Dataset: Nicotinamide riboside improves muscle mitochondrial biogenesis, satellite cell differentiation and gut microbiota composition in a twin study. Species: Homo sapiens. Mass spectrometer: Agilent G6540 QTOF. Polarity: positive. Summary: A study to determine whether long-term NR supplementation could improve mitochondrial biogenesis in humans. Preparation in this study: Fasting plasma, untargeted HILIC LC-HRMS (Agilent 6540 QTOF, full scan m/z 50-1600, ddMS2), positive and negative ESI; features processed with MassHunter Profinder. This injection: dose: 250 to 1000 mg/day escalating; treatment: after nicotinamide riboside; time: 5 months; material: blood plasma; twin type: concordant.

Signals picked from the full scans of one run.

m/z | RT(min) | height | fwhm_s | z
130.160 | 0.67 | 4.2e4 | 2 | 1
828.555 | 0.67 | 1.8e4 | 2 | 1
1558.161 | 0.67 | 5.1e3 | 3 | 1
806.573 | 0.68 | 3.9e6 | 2 | 1
808.587 | 0.68 | 1.8e6 | 2 | 1
810.603 | 0.68 | 9.3e5 | 2 | 1
768.591 | 0.68 | 2.0e5 | 2 | 1
1588.139 | 0.68 | 1.6e5 | 2 | 1
804.558 | 0.68 | 1.2e5 | 2 | 1
1575.158 | 0.68 | 2.0e4 | 2 | 1
454.390 | 0.68 | 4.2e3 | 2 | -
782.572 | 0.69 | 2.6e6 | 2 | 1
780.557 | 0.69 | 1.8e6 | 2 | 1
784.587 | 0.69 | 1.6e6 | 3 | 1
1564.137 | 0.69 | 1.8e5 | 2 | 1
1562.122 | 0.69 | 8.1e4 | 2 | 1
742.577 | 0.69 | 5.6e4 | 2 | 1
426.359 | 0.69 | 3.2e4 | 2 | 1
1560.107 | 0.69 | 2.2e4 | 2 | 1
779.545 | 0.69 | 1.8e4 | 2 | -
1550.152 | 0.69 | 1.1e4 | 2 | -
1552.156 | 0.69 | 1.1e4 | 2 | 1
1524.133 | 0.69 | 5.9e3 | 2 | 1
740.559 | 0.69 | 4.0e3 | 2 | 1
758.572 | 0.70 | 5.5e6 | 3 | 1
786.603 | 0.70 | 1.1e6 | 3 | 1
1516.137 | 0.70 | 2.5e5 | 2 | 1
1540.136 | 0.70 | 1.9e5 | 2 | 1
1538.121 | 0.70 | 9.5e4 | 2 | 1
772.587 | 0.70 | 7.0e4 | 2 | 1
184.074 | 0.70 | 2.6e4 | 4 | 1
754.540 | 0.70 | 2.3e4 | 2 | 1
424.344 | 0.70 | 1.3e4 | 2 | -
718.570 | 0.70 | 8.1e3 | 3 | 1
1536.109 | 0.70 | 7.2e3 | 2 | 1
1526.142 | 0.70 | 7.1e3 | 2 | -
125.000 | 0.70 | 5.6e3 | 3 | -
716.557 | 0.70 | 3.8e3 | 7 | 1
1501.136 | 0.70 | 2.5e3 | 2 | -
756.556 | 0.71 | 3.2e5 | 2 | 1
732.556 | 0.71 | 2.1e5 | 2 | 1
730.540 | 0.71 | 8.7e4 | 2 | 1
195.123 | 0.71 | 3.6e4 | 3 | 1
1514.119 | 0.71 | 3.0e4 | 2 | 1
400.342 | 0.71 | 2.3e4 | 2 | 1
1490.117 | 0.71 | 2.0e4 | 2 | 1
398.327 | 0.71 | 1.9e4 | 2 | 1
1488.102 | 0.71 | 9.9e3 | 2 | 1
1512.106 | 0.71 | 6.5e3 | 2 | -
1531.149 | 0.71 | 6.4e3 | 5 | -
720.557 | 0.71 | 6.3e3 | 2 | -
1503.135 | 0.71 | 5.5e3 | 2 | -
212.149 | 0.71 | 4.6e3 | 3 | 1
422.326 | 0.71 | 4.4e3 | 2 | -
705.529 | 0.71 | 3.9e3 | 2 | -
126.091 | 0.71 | 3.3e3 | 2 | -
370.296 | 0.72 | 1.5e5 | 2 | 1
358.296 | 0.72 | 7.8e4 | 2 | 1
185.128 | 0.72 | 4.9e4 | 2 | 1
372.310 | 0.72 | 3.3e4 | 2 | 1
706.539 | 0.72 | 2.3e4 | 2 | 1
394.295 | 0.72 | 8.4e3 | 2 | 1
122.097 | 0.72 | 6.9e3 | 14 | 1
396.310 | 0.72 | 6.4e3 | 2 | 1
678.507 | 0.72 | 4.6e3 | 2 | 1
777.567 | 0.72 | 4.4e3 | 3 | -
316.212 | 0.72 | 3.2e3 | 2 | -
1535.130 | 0.72 | 2.8e3 | 3 | -
585.272 | 0.73 | 1.1e5 | 2 | 1
368.280 | 0.73 | 5.7e4 | 3 | 1
748.530 | 0.73 | 2.7e4 | 2 | 1
356.280 | 0.73 | 2.5e4 | 4 | -
750.544 | 0.73 | 2.3e4 | 2 | 1
1342.835 | 0.73 | 2.2e4 | 2 | 1
392.280 | 0.73 | 1.9e4 | 2 | 1
724.527 | 0.73 | 9.9e3 | 2 | 1
1366.833 | 0.73 | 8.6e3 | 2 | 1
151.097 | 0.73 | 7.3e3 | 3 | -
1390.834 | 0.73 | 5.3e3 | 2 | 1
1364.818 | 0.73 | 4.5e3 | 2 | 1
583.255 | 0.73 | 4.4e3 | 2 | -
1508.107 | 0.73 | 4.3e3 | 2 | 1
128.108 | 0.73 | 3.0e3 | 2 | -
168.123 | 0.73 | 2.9e3 | 2 | -
581.240 | 0.73 | 2.8e3 | 2 | -
184.170 | 0.74 | 2.2e4 | 2 | -
114.092 | 0.74 | 1.1e4 | 7 | 1
414.337 | 0.74 | 1.0e4 | 2 | -
722.513 | 0.74 | 7.3e3 | 2 | 1
464.386 | 0.74 | 5.4e3 | 2 | -
599.389 | 0.74 | 2.4e3 | 2 | -
344.281 | 0.75 | 1.1e5 | 2 | 1
366.265 | 0.75 | 1.9e4 | 3 | 1
136.112 | 0.75 | 4.3e3 | 15 | -
726.541 | 0.75 | 3.8e3 | 3 | 1
142.160 | 0.75 | 2.6e3 | 2 | -
342.265 | 0.76 | 1.2e5 | 3 | 1
764.527 | 0.76 | 2.1e4 | 2 | 1
774.567 | 0.76 | 1.7e4 | 4 | 1
776.579 | 0.76 | 1.4e4 | 2 | 1
468.389 | 0.76 | 2.6e3 | 50 | -
740.524 | 0.77 | 5.8e3 | 2 | 1
138.128 | 0.77 | 4.9e3 | 2 | -
738.508 | 0.77 | 3.4e3 | 4 | 1
330.264 | 0.78 | 8.3e3 | 4 | -
340.250 | 0.79 | 1.3e4 | 4 | 1
339.345 | 0.79 | 3.1e3 | 32 | -
316.249 | 0.82 | 3.5e5 | 4 | 1
328.249 | 0.82 | 3.0e4 | 4 | 1
153.066 | 0.83 | 4.6e5 | 4 | 1
140.144 | 0.83 | 1.7e4 | 3 | 1
386.291 | 0.83 | 2.8e3 | 4 | -
284.295 | 0.83 | 2.8e3 | 37 | -
136.039 | 0.84 | 3.5e4 | 3 | 1
338.233 | 0.84 | 4.9e3 | 4 | 1
633.255 | 0.84 | 4.0e3 | 6 | 1
174.149 | 0.85 | 4.9e4 | 3 | 1
284.171 | 0.85 | 1.8e4 | 3 | 1
267.144 | 0.85 | 1.1e4 | 3 | -
490.352 | 0.85 | 8.2e3 | 4 | 1
130.159 | 0.85 | 4.3e3 | 13 | -
394.353 | 0.85 | 4.1e3 | 155 | -
314.233 | 0.86 | 1.4e5 | 4 | 1
183.113 | 0.86 | 7.6e3 | 2 | 1
190.144 | 0.86 | 3.5e3 | 3 | -
223.118 | 0.86 | 2.7e3 | 2 | -
146.980 | 0.87 | 3.6e3 | 19 | -
158.154 | 0.87 | 3.2e3 | 18 | 1
138.092 | 0.87 | 2.6e3 | 2 | -
116.070 | 0.87 | 2.4e3 | 2 | -
124.112 | 0.88 | 3.8e3 | 2 | -
444.367 | 0.88 | 2.5e3 | 4 | -
184.170 | 0.89 | 9.3e4 | 3 | 1
601.265 | 0.89 | 1.2e4 | 4 | 1
442.353 | 0.89 | 7.3e3 | 4 | 1
299.139 | 0.89 | 2.6e3 | 5 | -
312.218 | 0.90 | 4.2e4 | 3 | 1
160.097 | 0.90 | 7.1e3 | 3 | -
146.081 | 0.90 | 6.6e3 | 3 | -
96.044 | 0.90 | 3.4e3 | 3 | -
440.338 | 0.90 | 2.7e3 | 4 | -
121.051 | 0.91 | 6.9e3 | 18 | -
156.138 | 0.91 | 5.5e3 | 4 | 1
811.669 | 0.92 | 4.6e4 | 5 | 1
809.652 | 0.92 | 9.5e3 | 5 | 1
799.669 | 0.92 | 3.4e3 | 5 | 1
358.260 | 0.92 | 2.9e3 | 5 | -
797.652 | 0.92 | 2.7e3 | 5 | 1
288.218 | 0.93 | 2.1e5 | 3 | 1
785.653 | 0.93 | 1.7e4 | 5 | 1
414.321 | 0.93 | 5.9e3 | 4 | 1
416.337 | 0.93 | 4.5e3 | 4 | 1
807.631 | 0.93 | 2.7e3 | 3 | -
301.119 | 0.93 | 2.5e3 | 9 | 1
310.202 | 0.94 | 4.6e4 | 3 | 1
783.635 | 0.94 | 6.0e3 | 5 | -
706.593 | 0.94 | 2.6e3 | 5 | 1
781.616 | 0.94 | 2.4e3 | 4 | -
150.059 | 0.96 | 1.6e4 | 2 | 1
922.010 | 0.96 | 7.9e3 | 19 | 1
86.060 | 0.96 | 6.6e3 | 2 | -
190.144 | 0.96 | 5.3e3 | 3 | -
276.198 | 0.96 | 4.1e3 | 4 | 1
757.622 | 0.97 | 1.2e4 | 6 | -
412.306 | 0.97 | 5.0e3 | 3 | 1
125.107 | 0.97 | 2.5e3 | 26 | -
666.333 | 0.98 | 1.3e4 | 3 | 1
338.342 | 0.98 | 1.0e4 | 34 | -
144.982 | 0.98 | 9.2e3 | 15 | -
116.107 | 0.98 | 3.9e3 | 3 | -
202.181 | 0.98 | 3.6e3 | 3 | -
274.185 | 0.99 | 5.5e3 | 2 | -
199.110 | 0.99 | 2.7e3 | 2 | -
330.228 | 0.99 | 2.4e3 | 4 | -
729.591 | 1.00 | 5.0e4 | 4 | 1
727.574 | 1.00 | 1.1e4 | 5 | 1
410.291 | 1.00 | 3.2e3 | 3 | -
103.955 | 1.00 | 2.6e3 | 18 | -
386.290 | 1.01 | 1.8e4 | 4 | 1
388.306 | 1.01 | 1.2e4 | 3 | 1
717.589 | 1.01 | 4.9e3 | 5 | 1
715.575 | 1.01 | 4.3e3 | 5 | 1
228.196 | 1.01 | 3.5e3 | 18 | -
343.295 | 1.01 | 2.5e3 | 3 | 1
725.557 | 1.02 | 4.8e3 | 5 | 1
144.138 | 1.02 | 2.6e3 | 3 | -
703.576 | 1.04 | 2.5e5 | 5 | 1
384.274 | 1.04 | 3.4e3 | 5 | 1
274.201 | 1.04 | 2.7e3 | 3 | -
701.561 | 1.05 | 1.5e5 | 6 | 1
286.202 | 1.05 | 1.3e5 | 3 | 1
61.040 | 1.05 | 3.3e4 | 3 | 1
121.072 | 1.05 | 6.1e3 | 2 | -
1404.126 | 1.05 | 2.4e3 | 4 | 1
184.073 | 1.06 | 3.7e3 | 8 | -
689.560 | 1.07 | 2.4e4 | 5 | 1
180.065 | 1.07 | 4.1e3 | 3 | -
687.544 | 1.08 | 3.2e3 | 4 | 1
675.544 | 1.09 | 8.8e4 | 4 | 1
382.259 | 1.09 | 2.6e3 | 2 | 1
673.528 | 1.10 | 2.1e4 | 4 | 1
661.528 | 1.11 | 3.9e3 | 4 | 1
360.275 | 1.12 | 1.2e4 | 4 | 1
142.123 | 1.12 | 5.4e3 | 5 | -
220.118 | 1.12 | 5.3e3 | 3 | -
647.512 | 1.13 | 8.4e3 | 4 | 1
358.259 | 1.13 | 6.4e3 | 3 | 1
310.311 | 1.13 | 4.4e3 | 18 | -
198.128 | 1.13 | 3.0e3 | 38 | -
120.065 | 1.14 | 5.3e3 | 3 | -
284.186 | 1.15 | 2.8e3 | 4 | -
144.982 | 1.16 | 8.0e3 | 16 | 1
139.050 | 1.16 | 5.6e3 | 4 | 1
260.186 | 1.17 | 3.8e4 | 3 | 1
192.160 | 1.17 | 1.9e4 | 3 | 1
508.376 | 1.17 | 1.0e4 | 4 | 1
550.387 | 1.18 | 4.8e3 | 4 | 1
100.076 | 1.18 | 3.3e3 | 3 | -
302.198 | 1.18 | 2.7e3 | 2 | -
103.955 | 1.18 | 2.6e3 | 16 | -
506.361 | 1.19 | 9.8e3 | 4 | 1
146.980 | 1.19 | 4.1e3 | 17 | -
568.341 | 1.20 | 4.8e4 | 4 | 1
494.361 | 1.20 | 6.2e3 | 4 | 1
606.450 | 1.20 | 2.6e3 | 4 | 1
544.341 | 1.21 | 8.9e4 | 4 | 1
162.076 | 1.21 | 3.8e3 | 2 | -
546.355 | 1.22 | 2.9e4 | 4 | 1
595.350 | 1.22 | 2.7e3 | 5 | 1
524.373 | 1.23 | 2.9e5 | 4 | 1
1067.703 | 1.23 | 4.7e3 | 3 | 1
480.346 | 1.24 | 9.7e4 | 4 | 1
1045.720 | 1.24 | 1.3e4 | 3 | 1
1001.694 | 1.24 | 4.8e3 | 3 | 1
1066.690 | 1.24 | 2.7e3 | 3 | -
522.357 | 1.25 | 4.5e5 | 4 | 1
542.325 | 1.25 | 4.7e4 | 4 | 1
1043.703 | 1.25 | 1.4e4 | 4 | 1
578.418 | 1.25 | 4.9e3 | 4 | 1
592.470 | 1.26 | 9.1e3 | 4 | 1
510.355 | 1.27 | 2.0e4 | 4 | 1
1041.686 | 1.27 | 1.4e4 | 3 | 1
118.123 | 1.27 | 3.8e3 | 3 | -
258.171 | 1.27 | 3.4e3 | 3 | 1
520.341 | 1.28 | 5.9e5 | 4 | 1
590.455 | 1.28 | 3.3e3 | 4 | 1
508.340 | 1.28 | 3.1e3 | 4 | -
558.295 | 1.28 | 2.8e3 | 3 | 1
1015.673 | 1.29 | 5.9e4 | 3 | 1
496.340 | 1.30 | 1.4e6 | 3 | 1
991.673 | 1.30 | 1.0e5 | 3 | 1
332.243 | 1.30 | 4.7e4 | 3 | 1
478.329 | 1.30 | 4.2e3 | 4 | 1
534.296 | 1.30 | 3.5e3 | 4 | 1
550.387 | 1.31 | 4.5e4 | 3 | 1
518.323 | 1.31 | 1.5e4 | 4 | 1
564.438 | 1.31 | 5.3e3 | 4 | 1
1013.655 | 1.31 | 3.4e3 | 3 | 1
568.341 | 1.32 | 4.2e5 | 3 | 1
1063.673 | 1.32 | 4.5e4 | 3 | 1
538.387 | 1.32 | 8.6e3 | 3 | 1
1135.671 | 1.32 | 7.2e3 | 2 | 1
989.658 | 1.32 | 2.8e3 | 2 | 1
590.320 | 1.32 | 2.6e3 | 4 | -
494.324 | 1.33 | 3.4e4 | 3 | 1
1039.672 | 1.33 | 2.5e4 | 6 | 1
1019.703 | 1.33 | 1.6e4 | 3 | 1
1111.672 | 1.33 | 1.3e4 | 2 | 1
1087.673 | 1.33 | 9.7e3 | 4 | 1
590.382 | 1.33 | 5.3e3 | 3 | 1
544.341 | 1.34 | 5.6e5 | 3 | 1
548.369 | 1.34 | 2.1e4 | 4 | 1
1091.703 | 1.34 | 1.2e4 | 2 | 1
482.325 | 1.34 | 7.2e3 | 4 | 1
536.372 | 1.34 | 5.3e3 | 4 | 1
566.322 | 1.34 | 3.4e3 | 3 | 1
546.355 | 1.35 | 1.2e5 | 5 | 1
1067.702 | 1.35 | 2.9e4 | 4 | 1
289.047 | 1.35 | 1.1e4 | 5 | -
291.045 | 1.35 | 5.7e3 | 4 | 1
114.066 | 1.36 | 2.2e6 | 3 | 1
227.126 | 1.36 | 1.1e6 | 3 | 1
86.071 | 1.36 | 1.1e4 | 4 | -
59.060 | 1.36 | 3.2e3 | 4 | -
524.371 | 1.37 | 1.3e6 | 4 | 1
158.104 | 1.37 | 3.6e3 | 5 | -
199.156 | 1.37 | 2.9e3 | 3 | -
1045.719 | 1.38 | 1.1e5 | 4 | 1
1065.687 | 1.38 | 2.9e4 | 4 | 1
158.154 | 1.38 | 4.6e3 | 4 | 1
86.096 | 1.38 | 4.2e3 | 3 | -
1085.657 | 1.38 | 2.5e3 | 5 | 1
522.356 | 1.39 | 2.8e6 | 4 | 1
542.325 | 1.39 | 3.1e5 | 4 | 1
1043.705 | 1.39 | 1.7e5 | 3 | 1
1063.673 | 1.39 | 3.6e4 | 3 | 1
246.171 | 1.39 | 1.5e4 | 4 | 1
504.345 | 1.39 | 4.2e3 | 4 | 1
560.310 | 1.39 | 2.6e3 | 4 | -
1031.704 | 1.40 | 1.3e4 | 3 | 1
468.309 | 1.40 | 1.1e4 | 3 | 1
1041.690 | 1.41 | 2.1e5 | 3 | 1
510.357 | 1.41 | 1.4e5 | 3 | 1
1061.659 | 1.41 | 2.1e4 | 2 | 1
585.271 | 1.41 | 5.0e3 | 4 | 1
280.155 | 1.41 | 3.2e3 | 3 | -
520.341 | 1.42 | 3.5e6 | 3 | 1
1039.677 | 1.42 | 2.9e5 | 2 | 1
1029.691 | 1.42 | 1.6e4 | 3 | 1
502.329 | 1.42 | 4.2e3 | 4 | 1
558.296 | 1.42 | 3.0e3 | 4 | 1
1559.006 | 1.42 | 2.9e3 | 2 | 1
1104.603 | 1.42 | 2.8e3 | 2 | 1
1037.657 | 1.43 | 1.1e4 | 4 | 1
1005.692 | 1.43 | 9.8e3 | 4 | 1
509.344 | 1.43 | 5.4e3 | 3 | -
1535.006 | 1.43 | 5.0e3 | 3 | 1
1015.676 | 1.44 | 5.3e5 | 4 | 1
1511.006 | 1.44 | 1.1e4 | 3 | 1
125.000 | 1.44 | 5.8e3 | 6 | -
496.341 | 1.45 | 6.8e6 | 4 | 1
508.374 | 1.45 | 3.2e4 | 6 | 1
184.074 | 1.45 | 2.6e4 | 7 | 1
1487.005 | 1.45 | 1.4e4 | 3 | 1
478.330 | 1.45 | 1.1e4 | 4 | 1
1003.701 | 1.45 | 8.3e3 | 4 | 1
991.675 | 1.46 | 9.7e5 | 3 | 1
258.111 | 1.46 | 2.8e3 | 7 | -
1013.657 | 1.47 | 2.2e4 | 4 | 1
166.063 | 1.47 | 2.6e3 | 7 | -
518.324 | 1.48 | 7.2e4 | 4 | 1
989.658 | 1.48 | 4.7e4 | 4 | 1
534.296 | 1.48 | 5.8e3 | 5 | 1
142.087 | 1.48 | 4.2e3 | 6 | -
494.325 | 1.49 | 3.1e5 | 4 | 1
516.307 | 1.49 | 3.6e3 | 4 | 1
480.345 | 1.49 | 3.3e3 | 7 | 1
482.325 | 1.51 | 1.0e5 | 3 | 1
202.180 | 1.51 | 1.5e4 | 3 | 1
977.662 | 1.51 | 1.0e4 | 3 | 1
482.358 | 1.53 | 9.4e4 | 3 | 1
266.139 | 1.54 | 7.6e3 | 4 | 1
250.105 | 1.54 | 3.6e3 | 3 | -
319.165 | 1.54 | 2.9e3 | 3 | -
492.308 | 1.54 | 2.8e3 | 5 | 1
137.046 | 1.55 | 5.2e4 | 3 | 1
247.145 | 1.57 | 1.3e5 | 3 | 1
468.309 | 1.57 | 9.8e4 | 3 | 1
188.071 | 1.57 | 1.0e4 | 3 | 1
60.080 | 1.57 | 3.2e3 | 3 | -
963.641 | 1.57 | 2.9e3 | 4 | 1
490.291 | 1.58 | 3.7e3 | 4 | 1
244.155 | 1.59 | 5.8e3 | 4 | 1
151.144 | 1.64 | 2.6e4 | 2 | 1
76.076 | 1.64 | 2.3e4 | 4 | 1
166.073 | 1.64 | 1.2e4 | 3 | 1
257.150 | 1.64 | 6.4e3 | 4 | 1
258.109 | 1.65 | 3.6e3 | 4 | -
112.050 | 1.65 | 3.0e3 | 4 | -
480.312 | 1.65 | 2.7e3 | 6 | 1
304.212 | 1.68 | 6.0e4 | 3 | 1
103.955 | 1.69 | 3.1e3 | 99 | -
466.329 | 1.69 | 2.6e3 | 4 | 1
143.118 | 1.70 | 3.6e3 | 5 | 1
232.155 | 1.72 | 6.7e4 | 4 | 1
181.053 | 1.72 | 5.0e3 | 4 | -
245.150 | 1.73 | 3.6e3 | 4 | -
526.293 | 1.74 | 9.2e3 | 4 | 1
502.293 | 1.76 | 5.3e3 | 4 | 1
177.102 | 1.78 | 6.8e3 | 4 | 1
160.076 | 1.78 | 6.0e3 | 4 | 1
338.342 | 1.79 | 5.3e3 | 95 | -
540.366 | 1.80 | 4.1e3 | 4 | 1
438.297 | 1.80 | 2.4e3 | 3 | 1
512.335 | 1.81 | 3.7e3 | 6 | 1
480.309 | 1.82 | 4.6e3 | 4 | 1
134.117 | 1.83 | 4.7e3 | 4 | 1
312.131 | 1.86 | 3.4e3 | 4 | -
478.293 | 1.88 | 5.6e3 | 4 | 1
243.134 | 1.89 | 7.8e3 | 4 | 1
271.093 | 1.89 | 6.0e3 | 4 | -
438.379 | 1.89 | 4.6e3 | 155 | -
228.196 | 1.89 | 2.8e3 | 93 | -
540.366 | 1.90 | 3.7e3 | 4 | -
265.116 | 1.90 | 2.9e3 | 4 | -
454.293 | 1.92 | 3.6e3 | 4 | 1
240.102 | 1.93 | 5.1e3 | 5 | 1
192.106 | 1.95 | 4.0e3 | 4 | 1
548.275 | 1.97 | 1.2e4 | 4 | 1
526.293 | 1.98 | 5.1e4 | 4 | 1
1051.579 | 1.98 | 4.0e3 | 4 | 1
284.295 | 2.01 | 3.0e3 | 107 | -
502.293 | 2.02 | 3.1e4 | 4 | 1
524.275 | 2.02 | 7.6e3 | 4 | 1
243.135 | 2.02 | 6.1e3 | 4 | -
352.165 | 2.02 | 3.6e3 | 4 | 1
512.335 | 2.04 | 2.9e4 | 7 | 1
504.306 | 2.06 | 5.0e3 | 5 | 1
186.113 | 2.06 | 3.1e3 | 4 | 1
482.324 | 2.07 | 1.2e4 | 4 | 1
